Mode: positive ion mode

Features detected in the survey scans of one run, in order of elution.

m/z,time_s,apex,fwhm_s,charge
396.094,573,2.3e5,13,-
290.080,573,1.8e5,7,-
181.044,573,1.4e5,6,-
173.092,573,1.3e5,7,-
148.110,575,3.8e5,9,-
519.179,575,3.4e5,10,-
507.113,575,2.4e5,7,-
198.053,575,1.6e5,10,-
324.092,575,1.4e5,22,-
132.102,575,9.2e4,22,-
148.041,576,3.3e5,13,-
238.045,576,2.2e5,7,-
384.114,576,1.9e5,12,-
366.144,576,1.9e5,19,-
637.156,578,3.6e5,7,-
175.071,578,2.9e5,9,-
425.044,578,1.6e5,12,-
227.102,578,1.3e5,16,-
130.090,579,4.3e5,16,-
399.130,579,2.7e5,10,-
172.061,579,2.5e5,23,-
244.165,579,2.4e5,26,-
75.031,579,1.8e5,10,-
80.049,579,1.6e5,19,-
368.090,580,4.0e5,18,-
86.096,580,3.7e5,9,-
146.165,580,3.1e5,18,-
183.810,580,2.4e5,18,-
71.072,580,2.4e5,6,-
89.055,580,2.0e5,15,-
129.893,580,1.0e5,12,-
130.012,582,3.7e5,16,-
153.071,582,3.0e5,12,-
353.096,582,1.4e5,15,-
420.072,582,1.2e5,12,-
85.028,583,4.2e5,15,-
317.082,583,3.2e5,10,-
148.074,583,2.7e5,12,-
184.336,583,2.4e5,13,-
80.973,583,2.2e5,9,-
295.113,583,2.1e5,19,-
148.250,583,1.4e5,19,-
166.026,585,2.5e5,12,-
551.157,585,2.3e5,9,-
149.023,586,3.6e5,51,-
550.206,586,2.8e5,9,-
378.123,586,1.6e5,9,-
251.185,586,1.3e5,16,-
184.099,588,3.4e5,7,-
242.126,588,3.3e5,19,-
353.108,588,2.8e5,10,-
148.072,588,1.3e5,9,-
90.091,588,8.1e4,143,-
129.102,588,7.7e4,25,-
184.055,589,2.5e5,7,-
519.179,589,1.2e5,30,-
446.068,591,1.6e5,10,-
263.049,591,1.5e5,27,-
173.201,591,1.4e5,104,-
340.027,592,2.1e5,12,-
265.111,592,2.1e5,58,-
71.073,592,1.7e5,13,-
234.108,592,1.4e5,16,-
184.120,592,1.2e5,9,-
396.094,592,1.1e5,33,-
189.196,594,2.6e5,65,-
413.108,594,1.6e5,13,-
358.122,594,1.2e5,7,-
386.054,595,2.1e5,12,-
336.140,595,1.9e5,15,-
345.105,595,1.8e5,16,-
183.811,595,1.5e5,18,-
184.339,595,1.3e5,16,-
271.103,595,9.5e4,21,-
118.084,595,5.7e4,12,-
92.046,597,1.2e5,13,-
166.097,597,9.3e4,21,-
220.082,597,9.3e4,12,-
560.079,597,8.4e4,9,-
572.065,597,8.0e4,16,-
121.045,597,7.4e4,6,-
184.112,597,6.7e4,9,-
110.057,597,6.3e4,24,-
402.013,597,5.1e4,9,-
414.104,598,4.5e5,24,-
364.072,598,3.6e5,15,-
149.023,598,3.4e5,514,-
130.159,598,1.1e5,88,-
234.097,598,1.0e5,15,-
116.034,598,1.0e5,9,-
536.166,598,1.0e5,48,-
574.028,598,9.3e4,10,-
363.076,598,9.1e4,15,-
500.074,598,8.3e4,10,-
399.250,598,6.9e4,101,-
516.033,598,6.3e4,7,-
421.335,598,5.4e4,42,-
232.958,598,5.2e4,15,-
306.058,600,2.6e5,7,-
416.053,600,1.7e5,16,-
552.046,600,1.3e5,4,-
405.001,600,1.1e5,10,-
339.103,600,9.9e4,21,-
374.005,600,8.4e4,9,-
74.023,600,8.4e4,18,-
231.074,600,5.8e4,12,-
428.176,600,5.8e4,15,-
228.090,600,5.6e4,19,-
176.055,600,4.4e4,40,-
353.020,601,2.6e5,12,-
375.002,601,2.2e5,12,-
190.047,601,2.0e5,12,-
311.068,601,1.8e5,7,-
338.084,601,1.3e5,12,-
390.962,601,1.0e5,7,-
352.023,601,9.5e4,12,-
540.994,601,8.2e4,7,-
321.092,601,6.4e4,39,-
426.983,601,5.8e4,13,-
419.081,601,5.4e4,7,-
178.159,601,5.0e4,46,-
367.016,603,5.2e5,10,1
140.011,603,4.1e5,15,-
450.117,603,2.0e5,13,-
346.070,603,1.5e5,12,-
561.012,603,1.3e5,9,-
214.047,603,1.2e5,13,-
264.107,603,1.1e5,12,-
794.034,603,1.1e5,6,-
539.017,603,1.0e5,9,-
357.038,603,1.0e5,16,-
155.011,603,1.0e5,10,-
391.098,603,9.0e4,18,-
371.022,603,8.5e4,13,-
210.977,603,8.3e4,12,-
262.092,603,6.3e4,22,-
129.077,603,6.2e4,64,-
134.081,603,6.1e4,15,-
279.070,603,6.1e4,9,-
164.143,603,5.7e4,64,-
125.038,603,5.2e4,81,-
207.124,603,4.9e4,33,-
504.092,603,4.8e4,10,-
489.114,604,4.5e5,13,1
600.050,604,2.3e5,12,-
250.998,604,2.1e5,18,-
388.998,604,1.9e5,13,-
280.102,604,1.7e5,28,-
232.093,604,1.3e5,87,-
178.123,604,1.2e5,90,-
272.980,604,1.0e5,18,-
74.096,604,9.7e4,46,-
367.003,604,9.1e4,12,-
72.044,604,7.8e4,21,-
181.083,604,7.2e4,19,-
313.143,604,6.7e4,428,-
250.988,604,6.1e4,445,-
547.017,604,6.0e4,9,-
611.101,606,1.8e5,18,-
608.036,606,1.4e5,10,-
166.127,606,8.8e4,16,-
308.108,606,7.3e4,13,-
362.071,606,7.0e4,18,-
431.072,606,6.0e4,7,-
217.107,606,5.2e4,39,-
328.125,606,5.0e4,9,-
148.073,606,4.7e4,12,-
622.032,607,2.3e5,12,-
170.096,607,1.1e5,34,-
189.051,607,8.6e4,24,-
249.063,607,5.5e4,9,-
735.119,607,5.4e4,12,-
148.014,607,4.8e4,12,-
147.056,607,4.7e4,16,-
398.051,607,4.3e4,7,-
491.032,608,1.8e5,15,1
216.985,608,1.3e5,21,-
167.068,608,1.3e5,18,-
855.064,608,1.2e5,13,-
350.088,608,1.2e5,15,-
896.862,608,9.1e4,15,-
266.106,608,7.5e4,46,-
264.054,608,7.3e4,22,-
301.052,608,7.0e4,16,-
160.060,608,7.0e4,61,-
275.134,608,7.0e4,12,-
450.005,608,6.7e4,12,-
105.110,608,6.4e4,37,-
309.227,608,4.8e4,127,-
450.018,610,4.0e5,22,1
460.110,610,1.3e5,49,-
896.961,610,1.2e5,10,-
310.113,610,1.1e5,21,-
172.153,610,1.0e5,505,-
465.992,610,7.8e4,13,-
506.014,610,6.7e4,10,-
274.107,610,5.5e4,12,-
377.158,610,5.0e4,12,-
612.105,610,4.4e4,19,-
205.082,611,4.5e5,15,1
325.043,611,1.0e5,16,-
132.121,611,7.0e4,28,-
128.143,611,6.3e4,49,-
185.092,611,5.7e4,46,-
165.051,611,4.9e4,34,-
313.175,611,4.9e4,13,-
163.075,611,4.7e4,15,-
96.044,611,4.5e4,42,-
315.058,613,1.1e5,13,-
755.140,613,8.4e4,15,-
81.045,613,8.3e4,46,-
184.102,613,6.8e4,18,-
419.060,613,5.8e4,12,-
132.102,613,5.0e4,121,-
296.064,614,2.3e5,15,-
422.036,614,1.4e5,13,-
791.153,614,8.2e4,9,-
320.108,614,6.6e4,12,-
356.129,614,6.1e4,19,-
154.074,616,3.5e5,22,-
184.006,616,3.5e5,28,-
625.114,616,3.0e5,12,1
138.055,616,2.7e5,15,-
338.119,616,2.6e5,15,1
144.066,616,1.6e5,10,-
348.070,616,1.4e5,28,-
405.009,616,1.1e5,13,-
148.056,616,9.5e4,19,-
249.119,616,8.2e4,18,-
320.061,616,7.9e4,16,-
290.269,616,7.4e4,82,-
130.046,616,7.0e4,10,-
646.043,616,5.8e4,13,-
637.135,616,5.8e4,10,-
897.263,616,5.2e4,12,-
642.032,616,5.1e4,18,-
97.028,616,4.6e4,15,-
630.070,617,5.2e5,15,1
615.154,617,3.0e5,12,1
323.108,617,2.8e5,15,-
324.059,617,1.6e5,12,-
184.141,617,1.3e5,21,-
760.582,617,7.0e4,58,-
412.088,617,6.6e4,24,-
184.047,617,5.8e4,13,-
322.017,617,4.9e4,30,-
335.058,617,4.4e4,12,-
319.124,617,4.3e4,10,-
260.053,619,2.2e5,13,-
319.077,619,7.8e4,22,-
168.066,619,6.3e4,19,-
209.077,619,5.1e4,37,-
225.080,619,4.4e4,38,-
340.027,620,3.0e5,33,1
757.087,620,2.2e5,13,1
213.048,620,1.7e5,22,-
652.052,620,1.5e5,16,-
205.045,620,1.3e5,16,-
224.128,620,1.2e5,513,-
165.114,620,1.1e5,265,-
194.066,620,5.1e4,28,-
296.131,620,4.7e4,9,-
123.100,620,4.3e4,57,-
276.119,622,4.0e5,18,1
184.009,622,1.6e5,9,-
231.061,622,1.1e5,13,-
417.044,622,6.8e4,21,-
241.031,623,5.1e5,15,1
192.050,623,4.2e5,22,-
248.042,623,2.5e5,13,-
360.113,623,1.2e5,21,-
292.113,623,1.1e5,25,-
250.044,623,7.6e4,15,-
253.067,623,5.3e4,27,-
77.027,623,4.5e4,7,-
233.027,625,2.8e5,29,-
365.069,625,1.9e5,30,-
347.167,625,6.6e4,13,-
315.079,625,4.8e4,15,-
275.086,626,3.7e5,13,1
271.027,626,3.6e5,13,-
233.077,626,1.7e5,78,-
235.092,626,1.5e5,20,-
287.001,626,9.8e4,10,-
428.083,626,7.2e4,21,-
248.076,626,6.2e4,34,-
124.018,626,5.0e4,10,-
255.009,628,2.0e5,21,-
260.076,628,9.5e4,24,-
424.089,628,9.1e4,16,-
371.036,628,8.5e4,14,-
204.134,628,6.9e4,18,-
174.998,628,6.8e4,22,-
236.998,628,5.6e4,28,-
256.030,628,5.3e4,21,-
137.046,629,1.5e5,14,-
88.112,629,1.2e5,104,-
187.071,629,1.1e5,17,-
235.056,629,8.7e4,27,-
401.060,629,7.2e4,12,-
142.027,631,3.8e5,17,-
349.054,631,3.5e5,14,1
268.103,631,7.6e4,18,-
176.139,631,7.5e4,20,-
291.082,631,6.1e4,18,-
233.042,631,5.3e4,9,-
220.004,631,5.2e4,17,-
101.060,631,5.1e4,42,-
129.139,631,5.0e4,20,-
492.008,631,4.6e4,18,-
262.103,632,1.9e5,30,-
232.140,632,1.9e5,17,-
442.099,632,1.8e5,51,1
367.093,632,1.1e5,26,-
164.008,632,1.0e5,18,-
383.039,632,7.4e4,34,-
161.165,632,5.8e4,94,-
70.065,632,5.1e4,23,-
295.113,632,4.8e4,33,-
465.065,632,4.7e4,36,-
204.050,635,6.9e4,20,-
209.003,635,5.3e4,12,-
331.076,635,4.4e4,20,-
221.077,637,3.5e5,20,-
146.165,637,2.0e5,23,-
263.108,637,7.0e4,9,-
314.074,637,5.9e4,17,-
72.081,637,5.1e4,48,-
243.058,637,4.5e4,8,-
70.065,638,1.1e5,11,-
319.161,638,9.9e4,12,-
263.138,638,8.2e4,11,-
219.134,638,7.3e4,11,-
89.107,638,4.3e4,26,-
264.121,640,7.2e4,12,-
307.026,640,4.7e4,14,-
290.145,641,1.7e5,12,-
285.093,641,1.1e5,17,-
333.066,641,6.3e4,11,-
349.074,641,4.7e4,23,-
351.076,641,4.4e4,12,-
223.075,643,5.0e5,11,-
231.011,643,5.0e5,18,-
243.026,643,1.8e5,15,-
283.019,643,1.7e5,14,-
338.076,643,1.3e5,11,-
214.032,643,1.2e5,20,-
478.112,643,1.2e5,29,-
308.072,643,9.1e4,47,-
305.109,643,6.2e4,14,-
157.080,643,5.8e4,54,-
164.085,643,5.4e4,43,-
199.108,643,4.7e4,9,-
379.072,643,4.5e4,14,-
386.074,643,4.4e4,11,-
327.091,643,4.4e4,11,-
232.043,644,3.8e5,18,-
357.055,644,2.4e5,12,-
386.095,644,2.3e5,12,-
281.030,644,1.8e5,14,-
391.101,644,1.7e5,11,-
387.070,644,1.6e5,14,-
262.139,644,1.1e5,15,-
484.096,644,9.7e4,11,-
261.121,644,6.7e4,21,-
314.108,644,5.9e4,20,-
246.001,644,4.5e4,33,-
831.009,644,4.5e4,9,-
234.077,646,3.2e5,26,-
248.087,646,3.0e5,14,-
230.027,646,1.7e5,18,-
308.109,646,1.1e5,48,-
301.016,646,8.3e4,14,-
308.105,646,8.3e4,23,-
383.103,646,7.7e4,11,-
382.115,646,7.6e4,15,-
178.071,646,6.0e4,58,-
184.141,646,5.9e4,12,-
409.111,646,5.3e4,23,-
616.163,646,5.1e4,17,-
441.103,646,4.9e4,48,-
317.047,646,4.7e4,14,-
247.042,647,2.4e5,14,-
260.197,647,2.2e5,17,-
322.069,647,1.6e5,12,-
198.097,647,1.0e5,14,-
386.146,647,9.0e4,12,-
246.061,647,7.7e4,15,-
308.076,647,7.1e4,45,-
98.984,647,6.8e4,36,-
342.043,647,6.3e4,15,-
304.161,647,6.2e4,14,-
339.096,649,9.4e4,9,-
398.993,649,8.8e4,12,-
386.992,649,5.1e4,9,-
365.010,649,5.0e4,14,-
258.110,652,2.8e5,8,-
149.056,652,2.1e5,36,-
347.058,652,2.1e5,21,-
418.059,652,1.5e5,12,1
